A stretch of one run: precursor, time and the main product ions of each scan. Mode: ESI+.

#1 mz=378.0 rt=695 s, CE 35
m/z height
309.9 1000

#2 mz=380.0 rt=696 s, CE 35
m/z height
311.9 1000

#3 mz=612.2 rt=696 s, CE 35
m/z height
195.1 89
196.2 52
236.2 41
365.2 46
366.2 60
367.2 72
368.2 42
369.1 63
370.1 86
397.2 305
398.2 463
399.2 808
400.2 76
436.3 65
437.1 68
438.0 82
448.2 156
449.1 605
450.1 1000
451.2 106
579.2 323
594.2 99

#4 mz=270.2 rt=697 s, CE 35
m/z height
124.2 435
135.5 79
136.3 543
138.3 189
185.0 366
199.4 84
204.1 294
205.4 108
206.1 139
210.3 82
214.3 95
219.2 88
224.1 226
226.2 169
227.6 103
229.0 77
234.3 91
238.2 175
240.0 284
242.0 855
247.1 83
251.2 347
252.1 1000
253.1 398
254.3 67
255.1 414
260.8 151
263.7 162

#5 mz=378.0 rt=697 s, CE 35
m/z height
309.9 1000

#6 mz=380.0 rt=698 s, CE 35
m/z height
311.2 121
312.0 1000

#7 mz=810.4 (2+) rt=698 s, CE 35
m/z height
666.1 202
679.8 548
680.4 403
722.6 208
727.8 49
736.3 1000
737.0 773
788.1 358
793.1 139
793.9 54
801.8 66
994.3 68
1065.4 140
1066.4 71
1164.5 280
1165.5 146
1166.6 42
1221.5 122
1222.5 58

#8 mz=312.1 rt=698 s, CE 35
m/z height
150.1 1000
284.0 62

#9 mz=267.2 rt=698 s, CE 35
m/z height
107.2 158
136.2 154
150.2 151
152.9 195
167.2 105
185.0 142
189.4 125
193.1 171
203.4 354
207.4 145
209.2 120
211.0 143
213.3 169
221.2 440
222.0 99
223.3 218
225.0 258
225.9 236
230.9 294
235.1 171
239.2 605
240.1 357
242.8 190
247.1 280
249.1 1000
250.1 915
251.8 109
258.9 215

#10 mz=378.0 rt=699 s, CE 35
m/z height
309.9 1000

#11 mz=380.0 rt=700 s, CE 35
m/z height
311.9 1000

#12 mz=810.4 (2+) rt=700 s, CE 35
m/z height
308.2 69
666.1 200
679.8 565
680.4 490
722.3 156
723.1 152
727.5 67
736.3 1000
736.9 768
787.8 133
788.5 197
793.1 135
793.9 69
801.8 60
994.4 71
1065.4 165
1066.5 65
1164.4 305
1165.4 154
1221.5 144
1222.5 76

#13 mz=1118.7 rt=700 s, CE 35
m/z height
609.1 1000
768.1 217
812.7 997
1102.5 606

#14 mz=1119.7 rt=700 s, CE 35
m/z height
372.2 193
878.2 442
1061.7 1000

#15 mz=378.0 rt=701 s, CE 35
m/z height
309.9 1000

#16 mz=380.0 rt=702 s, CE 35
m/z height
311.8 1000

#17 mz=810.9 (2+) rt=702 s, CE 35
m/z height
308.3 41
666.1 262
680.0 901
680.8 78
722.5 301
727.7 91
736.3 1000
737.0 759
788.0 314
788.9 44
793.2 107
793.9 50
801.5 42
994.4 74
1065.4 122
1164.5 319
1165.5 169
1221.5 124
1222.6 73

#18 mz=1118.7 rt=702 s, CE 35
m/z height
808.4 418
1041.1 126
1055.5 1000

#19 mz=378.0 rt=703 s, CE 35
m/z height
309.9 1000

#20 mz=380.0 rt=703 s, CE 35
m/z height
310.0 50
311.2 257
312.0 1000

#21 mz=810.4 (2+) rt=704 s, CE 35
m/z height
666.0 128
680.0 522
722.4 123
727.7 43
736.5 1000
737.3 75
788.0 181
793.1 83
994.5 47
1065.4 82
1066.5 43
1164.5 176
1165.5 76
1221.6 75

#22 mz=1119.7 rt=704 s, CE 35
m/z height
381.9 954
939.5 172
1087.2 1000
1088.8 207

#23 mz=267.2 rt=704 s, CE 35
m/z height
136.3 88
137.3 60
149.3 79
150.1 64
166.0 53
167.2 69
175.2 64
177.3 53
181.2 68
193.2 58
194.6 58
201.1 88
202.0 106
203.1 134
210.5 62
221.0 145
223.1 73
225.0 74
226.0 188
231.1 195
232.4 52
235.0 75
239.1 248
240.0 227
247.3 59
249.1 726
250.1 1000
251.1 102

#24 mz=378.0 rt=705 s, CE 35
m/z height
309.9 1000

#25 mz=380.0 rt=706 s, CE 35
m/z height
310.0 44
311.1 213
312.0 1000

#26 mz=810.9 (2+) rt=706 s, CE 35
m/z height
666.1 186
680.0 635
680.9 55
722.4 159
723.1 131
736.2 1000
736.9 691
788.0 253
789.0 42
793.1 108
794.0 40
801.6 47
994.4 75
1065.4 86
1066.5 64
1164.4 211
1165.5 136
1221.5 113
1222.5 59

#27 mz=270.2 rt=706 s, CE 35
m/z height
135.6 187
136.2 278
137.3 488
138.2 351
156.2 148
158.2 104
163.1 106
168.1 169
185.0 646
204.1 249
206.2 98
207.1 82
212.9 212
214.2 131
222.2 131
224.1 172
226.2 195
229.3 95
233.9 174
239.6 147
242.0 1000
251.2 524
252.1 933
253.0 717
254.2 153
255.1 342
261.1 130
262.0 83

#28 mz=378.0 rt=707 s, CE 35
m/z height
309.9 1000

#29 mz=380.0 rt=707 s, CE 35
m/z height
311.9 1000

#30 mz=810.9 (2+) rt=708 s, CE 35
m/z height
666.0 130
680.0 453
680.9 41
722.6 121
736.6 1000
788.1 146
793.2 62
994.4 41
1065.4 74
1066.4 49
1164.5 146
1165.5 85
1221.5 57
1222.5 44

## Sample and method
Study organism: Arabidopsis thaliana
Mass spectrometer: LTQ-FT (Thermo Fisher Scientific)
This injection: genotype: wild-type; isolate: KDRI2022_SE20_AT0001; organism: Arabidopsis thaliana
Project: Arabidopsis thaliana leaf metabolite analysis for a software test
Repository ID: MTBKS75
